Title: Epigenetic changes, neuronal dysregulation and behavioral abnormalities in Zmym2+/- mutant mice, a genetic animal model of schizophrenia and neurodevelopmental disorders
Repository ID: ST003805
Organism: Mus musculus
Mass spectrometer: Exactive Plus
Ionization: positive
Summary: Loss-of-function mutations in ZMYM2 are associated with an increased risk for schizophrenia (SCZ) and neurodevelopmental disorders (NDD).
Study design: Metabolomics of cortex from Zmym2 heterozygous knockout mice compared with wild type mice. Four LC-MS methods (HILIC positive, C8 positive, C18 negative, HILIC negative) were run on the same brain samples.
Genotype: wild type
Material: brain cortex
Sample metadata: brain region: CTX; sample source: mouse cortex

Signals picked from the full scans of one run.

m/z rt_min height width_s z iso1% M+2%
532.338 5.20 6.5e5 3 1 27 -
683.544 5.20 2.8e5 2 1 41 13
679.418 5.20 8.6e4 3 1 49 -
454.389 5.20 1.3e5 6 - - -
460.364 5.20 9.7e4 4 - - -
349.237 5.21 1.8e5 6 - - -
228.933 5.22 8.5e4 102 - - -
371.316 5.23 3.3e5 4 1 22 -
360.311 5.23 3.7e5 4 1 24 -
357.300 5.23 3.2e5 4 1 21 -
343.284 5.23 2.7e5 4 1 22 -
365.266 5.23 2.2e5 4 1 23 -
374.326 5.23 1.6e5 4 1 28 -
480.346 5.23 1.1e5 5 1 37 -
311.256 5.24 2.2e5 3 1 19 -
339.289 5.24 1.3e5 4 1 23 -
325.274 5.24 1.3e5 4 1 25 -
329.194 5.24 8.1e4 2 - - -
337.271 5.24 1.7e5 3 1 19 -
347.315 5.24 1.2e5 3 - - -
485.404 5.25 8.5e4 22 - - -
393.336 5.26 8.4e4 9 - - -
407.352 5.26 7.2e4 3 - - -
438.298 5.26 7.0e5 4 1 27 -
297.279 5.26 3.8e5 5 - - -
385.346 5.26 2.6e5 1 - - -
367.335 5.26 2.2e5 1 - - -
379.261 5.26 1.9e5 1 - - -
321.279 5.26 1.1e5 3 - - -
638.499 5.26 9.7e4 3 - - -
529.429 5.26 9.0e4 2 - - -
499.419 5.26 8.7e4 10 - - -
335.293 5.26 7.5e4 5 - - -
533.381 5.26 7.5e4 1 - - -
449.362 5.26 7.4e4 3 - - -
548.371 5.27 3.1e5 2 - - -
432.226 5.27 2.4e5 2 - - -
568.457 5.27 1.9e5 7 - - -
411.347 5.27 1.9e5 2 - - -
551.212 5.27 1.7e5 2 - - -
